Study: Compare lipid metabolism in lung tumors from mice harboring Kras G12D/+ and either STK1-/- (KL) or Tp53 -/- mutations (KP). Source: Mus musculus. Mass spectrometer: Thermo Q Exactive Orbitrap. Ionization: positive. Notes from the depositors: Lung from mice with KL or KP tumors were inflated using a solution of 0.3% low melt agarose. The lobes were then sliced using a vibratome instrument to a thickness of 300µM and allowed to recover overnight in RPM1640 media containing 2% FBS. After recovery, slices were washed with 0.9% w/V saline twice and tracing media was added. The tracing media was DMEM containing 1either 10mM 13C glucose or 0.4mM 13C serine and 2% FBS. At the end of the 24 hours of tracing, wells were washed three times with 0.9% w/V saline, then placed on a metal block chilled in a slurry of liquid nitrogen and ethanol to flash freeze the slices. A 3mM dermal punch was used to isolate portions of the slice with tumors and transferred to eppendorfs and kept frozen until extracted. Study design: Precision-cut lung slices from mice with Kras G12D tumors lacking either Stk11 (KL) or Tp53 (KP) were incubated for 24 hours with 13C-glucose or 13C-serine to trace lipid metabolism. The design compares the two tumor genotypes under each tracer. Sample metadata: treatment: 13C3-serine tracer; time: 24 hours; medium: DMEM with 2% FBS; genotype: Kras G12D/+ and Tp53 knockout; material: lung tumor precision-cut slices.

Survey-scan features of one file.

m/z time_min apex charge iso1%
698.557 11.41 1.2e6 - -
790.594 11.41 9.3e5 - -
786.564 11.41 6.4e5 - -
785.606 11.42 4.7e6 1 51
814.594 11.42 2.4e6 1 59
735.572 11.42 1.8e6 - -
862.785 11.42 1.5e6 - -
766.594 11.42 9.9e5 1 43
534.488 11.42 8.2e5 - -
897.019 11.42 7.6e5 - -
856.774 11.42 7.1e5 - -
784.584 11.42 3.7e6 1 60
1702.114 11.42 2.1e6 - -
842.590 11.42 2.0e6 1 59
1534.084 11.42 2.0e6 1 81
745.585 11.42 1.7e6 1 45
923.637 11.42 8.7e5 - -
595.559 11.42 7.9e5 - -
931.794 11.42 6.7e5 - -
859.757 11.42 6.2e5 - -
1729.133 11.42 6.2e5 - -
746.533 11.43 6.6e6 1 52
781.574 11.43 4.5e6 1 29
774.711 11.43 2.3e6 1 58
760.584 11.43 1.7e6 1 45
738.542 11.43 1.5e6 1 46
1255.789 11.43 1.5e6 1 63
547.472 11.43 1.5e6 1 35
850.559 11.43 1.4e6 - -
825.563 11.43 1.1e6 - -
741.543 11.43 1.1e6 - -
1619.110 11.43 9.7e5 1 77
777.564 11.43 9.7e5 - -
867.816 11.43 8.4e5 - -
1778.147 11.43 7.6e5 1 89
516.425 11.44 5.4e6 1 31
666.507 11.44 3.6e6 1 45
890.816 11.44 2.0e6 - -
936.837 11.44 1.5e6 - -
763.548 11.44 1.4e6 - -
825.693 11.44 1.3e6 1 63
564.429 11.44 1.2e6 - -
772.547 11.44 1.2e6 1 56
860.806 11.44 1.1e6 1 56
540.535 11.44 1.0e6 - -
752.726 11.44 7.9e5 - -
841.667 11.44 6.9e5 - -
829.678 11.44 6.6e5 - -
818.592 11.45 1.9e6 - -
802.535 11.45 1.8e6 - -
1448.068 11.45 1.5e6 1 85
886.786 11.45 1.4e6 1 65
826.536 11.45 1.2e6 - -
741.524 11.45 1.1e6 - -
782.723 11.45 9.2e5 - -
1210.813 11.45 7.7e5 - -
914.610 11.45 7.2e5 - -
646.582 11.46 2.6e6 1 50
835.621 11.46 2.2e6 1 52
722.563 11.46 1.9e6 - -
632.559 11.46 1.2e6 - -
887.825 11.46 1.1e6 - -
826.558 11.46 1.1e6 1 59
863.825 11.46 7.9e5 - -
979.852 11.46 7.8e5 - -
1454.108 11.46 7.0e5 - -
1522.084 11.46 6.2e5 - -
841.568 11.47 5.4e6 1 56
742.537 11.47 3.4e6 - -
777.547 11.47 2.8e6 - -
748.550 11.47 2.5e6 - -
897.584 11.47 2.5e6 1 55
637.556 11.47 2.0e6 1 52
894.600 11.47 1.8e6 1 56
540.498 11.47 1.6e6 - -
589.555 11.47 1.4e6 - -
688.528 11.48 3.7e6 1 47
1510.083 11.48 3.2e6 1 105
1479.114 11.48 1.7e6 1 63
691.575 11.48 1.3e6 - -
849.584 11.48 1.3e6 - -
641.550 11.48 1.2e6 - -
1503.117 11.48 8.4e5 - -
1500.090 11.48 7.4e5 - -
857.595 11.48 7.1e5 - -
769.557 11.48 6.5e5 - -
839.560 11.49 6.4e6 - -
1474.084 11.49 3.0e6 1 103
617.550 11.49 1.2e6 - -
748.585 11.49 7.5e5 - -
1593.150 11.49 8.9e5 - -
1421.105 11.50 5.2e6 1 84
613.555 11.50 2.6e6 1 48
1441.073 11.50 2.0e6 1 119
1507.120 11.50 1.6e6 1 91
777.582 11.50 1.3e6 - -
1582.139 11.50 8.9e5 - -
831.590 11.50 8.8e5 - -
685.563 11.50 8.3e5 - -
948.330 11.50 7.7e5 - -
681.523 11.51 4.0e6 1 39
873.584 11.51 3.0e6 1 57
708.590 11.51 1.9e6 - -
1339.064 11.51 1.7e6 - -
1426.135 11.51 1.6e6 1 84
870.600 11.51 8.0e5 - -
1540.112 11.51 7.3e5 - -
690.544 11.52 4.8e6 1 48
1418.077 11.52 2.0e6 1 41
1557.136 11.52 2.0e6 1 135
1516.114 11.52 1.6e6 1 48
751.548 11.52 1.5e6 - -
864.639 11.52 1.2e6 - -
1511.139 11.52 1.1e6 - -
1586.110 11.52 7.7e5 - -
676.491 11.52 7.5e5 - -
1590.129 11.52 7.0e5 - -
768.574 11.53 2.7e6 1 54
749.551 11.53 1.2e6 - -
961.540 11.53 1.1e6 2 102
1509.129 11.53 8.6e5 - -
1610.115 11.53 8.6e5 1 134
724.527 11.53 8.2e5 - -
712.526 11.54 2.2e6 1 50
1533.136 11.54 1.8e6 1 96
810.600 11.54 1.4e6 - -
762.542 11.54 7.3e5 - -
646.481 11.54 7.2e5 - -
661.527 11.55 6.5e6 1 40
865.579 11.55 6.2e6 1 55
1560.099 11.55 4.1e6 1 100
1424.068 11.55 3.8e6 1 82
793.556 11.55 2.4e6 - -
776.580 11.55 2.2e6 - -
520.508 11.55 1.9e6 - -
521.512 11.55 1.4e6 - -
752.550 11.55 9.0e5 - -
1436.068 11.56 6.7e6 1 75
682.561 11.56 6.0e6 - -
1420.035 11.56 2.4e6 1 80
684.569 11.56 1.7e6 - -
1396.075 11.56 1.6e6 - -
836.522 11.56 1.1e6 1 66
538.519 11.56 9.5e5 - -
1546.094 11.56 8.7e5 - -
1394.058 11.56 8.4e5 - -
1593.097 11.56 8.2e5 - -
882.606 11.56 4.7e6 1 57
1457.078 11.56 2.3e6 1 50
1571.110 11.56 2.2e6 1 112
1434.050 11.56 1.7e6 - -
1521.086 11.56 1.4e6 - -
1518.074 11.57 1.7e6 1 55
683.564 11.58 2.7e6 - -
867.585 11.58 9.8e5 - -
1367.057 11.58 8.2e5 - -
1435.054 11.59 1.6e6 - -
1595.104 11.59 6.7e5 1 103
812.522 11.60 3.5e6 1 59
1621.123 11.60 1.7e6 1 83
1444.036 11.61 3.6e6 1 95
1520.087 11.61 1.5e6 - -
734.569 11.61 1.3e6 - -
676.528 11.61 1.1e6 - -
711.119 11.61 7.6e5 - -
608.560 11.61 6.9e5 - -
915.595 11.62 5.5e6 - -
1483.095 11.62 3.7e6 1 63
738.541 11.62 3.6e6 - -
817.569 11.62 3.5e6 - -
512.197 11.62 2.2e6 - -
888.515 11.62 2.2e6 - -
1474.084 11.62 2.1e6 1 113
670.480 11.62 1.8e6 - -
705.526 11.62 1.1e6 - -
1450.084 11.63 6.5e6 1 74
740.511 11.63 3.4e6 - -
1370.022 11.63 1.8e6 1 59
864.573 11.63 1.1e6 - -
523.472 11.63 8.9e5 - -
1500.099 11.63 1.9e6 - -
814.983 11.63 1.9e6 2 70
1494.054 11.63 1.3e6 1 123
1264.833 11.63 1.1e6 - -
720.495 11.64 5.4e6 1 40
916.598 11.64 3.2e6 1 38
766.594 11.64 2.1e6 1 53
739.545 11.64 2.0e6 - -
888.014 11.64 2.0e6 - -
1529.062 11.64 9.9e5 - -
970.785 11.64 7.5e5 - -
924.801 11.65 5.8e6 - -
777.563 11.65 5.4e6 1 57
714.542 11.65 4.9e6 1 44
657.235 11.65 4.1e6 1 35
1580.112 11.65 3.3e6 1 105
880.585 11.65 1.7e6 1 72
1403.029 11.65 1.6e6 - -
1588.126 11.65 1.3e6 1 117
1445.180 11.65 1.1e6 - -
860.313 11.65 9.3e5 2 76
886.786 11.65 8.1e5 - -
613.555 11.65 7.6e5 - -
736.584 11.66 7.0e6 1 44
704.523 11.66 2.6e6 - -
726.507 11.66 2.3e6 1 52
1470.052 11.66 1.6e6 1 100
1628.962 11.66 1.5e6 - -
641.303 11.66 1.5e6 - -
972.734 11.66 1.4e6 1 83
1573.120 11.66 1.2e6 - -
1501.104 11.66 1.2e6 - -
1263.830 11.66 1.0e6 - -
951.819 11.66 9.5e5 - -
931.850 11.66 8.3e5 - -
678.543 11.67 2.2e6 1 45
1563.118 11.67 1.9e6 - -
1509.109 11.67 1.4e6 - -
702.506 11.67 1.4e6 - -
1446.089 11.67 1.2e6 1 90
886.822 11.67 1.2e6 1 76
775.715 11.67 1.1e6 - -
897.772 11.67 8.5e5 - -
874.785 11.67 8.1e5 - -
1555.078 11.67 7.5e5 - -
700.529 11.67 7.5e5 - -
631.565 11.68 6.5e6 1 45
716.558 11.68 5.8e6 1 38
908.621 11.68 3.5e6 1 53
891.594 11.68 3.2e6 1 52
818.570 11.68 2.3e6 1 72
835.588 11.68 1.3e6 - -
788.559 11.68 1.2e6 - -
1472.106 11.68 9.7e5 1 121
1460.066 11.68 8.1e5 - -
518.493 11.69 7.0e6 1 44
1435.121 11.69 5.0e6 1 74
536.503 11.69 4.6e6 1 42
524.531 11.69 7.7e5 - -
906.791 11.69 7.5e5 - -
1517.123 11.70 2.6e6 - -
1476.099 11.70 2.4e6 1 79
1510.113 11.70 1.3e6 - -
1428.042 11.70 2.0e6 1 92
672.495 11.70 2.0e6 - -
1472.066 11.71 3.1e6 - -
1544.088 11.71 1.2e6 1 90
1462.140 11.71 9.8e5 - -
1448.102 11.72 1.2e6 1 58
1502.112 11.73 2.1e6 - -
1430.056 11.73 1.9e6 - -
1624.144 11.73 1.0e6 - -
698.512 11.74 3.4e6 1 40
702.587 11.75 2.0e6 - -
770.509 11.75 2.0e6 - -
747.513 11.75 1.5e6 - -
737.567 11.75 1.4e6 - -
732.796 11.76 9.0e5 - -
934.822 11.76 8.9e5 - -
1480.060 11.77 1.1e6 - -
929.835 11.77 3.7e6 - -
856.584 11.77 3.6e6 1 66
746.511 11.77 2.2e6 - -
844.587 11.77 1.9e6 - -
704.594 11.77 1.7e6 - -
896.767 11.77 1.6e6 - -
860.805 11.77 1.6e6 - -
774.711 11.77 1.4e6 - -
738.659 11.77 1.4e6 - -
886.821 11.77 1.2e6 - -
770.569 11.78 6.1e6 1 51
840.574 11.78 5.7e6 - -
549.487 11.78 3.0e6 1 52
920.769 11.78 2.5e6 1 66
728.521 11.78 1.6e6 - -
886.786 11.78 1.3e6 - -
766.574 11.79 7.4e6 1 46
924.801 11.79 6.3e6 1 63
841.577 11.79 5.1e6 1 40
822.599 11.79 3.9e6 1 43
904.590 11.79 2.4e6 - -
762.600 11.79 2.0e6 - -
1454.058 11.79 1.7e6 1 81
867.817 11.79 1.6e6 - -
952.830 11.79 1.4e6 - -
752.521 11.79 1.4e6 - -
752.727 11.79 1.3e6 - -
628.537 11.79 1.2e6 - -
890.816 11.79 1.1e6 - -
1498.117 11.79 1.0e6 - -
678.506 11.79 9.3e5 - -
846.753 11.80 2.9e6 - -
930.844 11.80 2.1e6 - -
812.675 11.80 2.0e6 1 45
950.815 11.80 1.8e6 - -
837.546 11.80 1.7e6 - -
945.772 11.81 5.0e6 1 39
928.832 11.81 4.4e6 - -
742.573 11.81 3.4e6 1 50
704.559 11.81 2.3e6 - -
1596.120 11.81 1.8e6 1 85
1562.111 11.81 1.4e6 - -
897.773 11.81 9.5e5 - -
748.527 11.81 8.6e5 - -
840.590 11.81 7.7e5 - -
531.462 11.81 6.4e5 - -
828.550 11.82 6.7e6 1 62
1512.100 11.82 5.8e6 1 99
768.553 11.82 3.8e6 1 48
747.600 11.82 2.2e6 - -
814.574 11.82 1.7e6 - -
914.816 11.82 1.2e6 - -
702.542 11.82 1.1e6 - -
512.197 11.82 1.1e6 - -
1496.066 11.83 6.5e6 1 101
1473.070 11.83 3.5e6 - -
1449.070 11.83 1.7e6 - -
724.527 11.83 1.2e6 - -
1488.099 11.83 6.2e6 - -
1496.111 11.83 1.9e6 1 90
804.550 11.84 6.2e6 1 47
1570.081 11.84 3.9e6 1 128
816.574 11.84 1.5e6 - -
623.503 11.85 2.0e6 - -
1485.071 11.85 1.6e6 - -
1422.089 11.85 1.6e6 - -
763.583 11.85 1.3e6 - -
692.547 11.86 4.4e6 - -
1528.036 11.86 1.8e6 1 95
1454.059 11.86 1.1e6 - -
1463.148 11.86 8.8e5 - -
1460.064 11.88 1.9e6 1 66
1423.093 11.88 1.6e6 - -
866.625 11.88 1.5e6 1 54
1411.094 11.88 1.1e6 - -
1480.074 11.89 3.1e6 1 84
1549.133 11.89 1.7e6 - -
816.590 11.89 1.5e6 - -
724.516 11.90 2.3e6 - -
1504.074 11.90 1.3e6 1 119
1504.034 11.90 3.5e6 1 99
1462.028 11.91 1.7e6 - -
1436.067 11.91 1.3e6 - -
1430.059 11.91 1.3e6 - -
772.527 11.92 4.7e6 1 51
1525.140 11.92 1.4e6 - -
1382.090 11.92 8.5e5 - -
1506.085 11.93 2.0e6 1 73
1464.038 11.93 1.5e6 - -
1438.027 11.93 1.4e6 1 127
842.626 11.94 5.2e6 1 59
738.504 11.94 3.0e6 - -
1530.083 11.94 1.6e6 1 94
1406.058 11.94 1.3e6 1 70
1432.035 11.95 6.2e6 1 109
575.503 11.95 6.2e6 1 44
599.503 11.95 5.7e6 1 45
1448.065 11.95 2.1e6 - -
800.578 11.95 2.0e6 1 59
1488.042 11.95 1.6e6 1 56
818.625 11.95 1.4e6 - -
607.565 11.95 1.1e6 - -
771.572 11.95 9.6e5 - -
599.480 11.95 8.7e5 - -
600.476 11.95 7.3e5 - -
648.495 11.96 4.2e6 1 40
754.574 11.96 2.4e6 1 55
1424.103 11.96 1.8e6 1 73
882.601 11.96 1.6e6 1 82
1408.072 11.96 1.5e6 1 82
551.503 11.96 1.3e6 - -
1465.046 11.96 1.2e6 - -
728.560 11.96 9.7e5 - -
781.621 11.96 9.4e5 - -
867.594 11.96 7.8e5 - -
1549.101 11.97 6.7e6 - -
710.512 11.97 3.4e6 1 65
743.578 11.97 1.1e6 - -
738.660 11.97 9.9e5 - -
714.541 11.97 9.5e5 - -
699.515 11.97 9.4e5 - -
576.481 11.97 7.0e5 - -
1528.128 11.97 3.4e6 1 87
929.835 11.97 2.8e6 - -
1509.162 11.97 2.0e6 1 78
762.503 11.97 2.0e6 1 76
726.532 11.97 1.9e6 - -
1462.083 11.97 1.8e6 1 84
739.508 11.97 1.6e6 - -
1572.097 11.97 1.5e6 - -
922.776 11.97 1.5e6 - -
774.712 11.97 1.1e6 - -
576.492 11.97 9.3e5 - -
887.825 11.97 8.3e5 - -
1641.165 11.97 7.0e5 - -
978.848 11.97 6.5e5 - -
1616.161 11.98 4.3e6 1 99
1506.046 11.98 3.9e6 1 95
770.568 11.98 2.5e6 - -
830.567 11.98 2.4e6 1 59
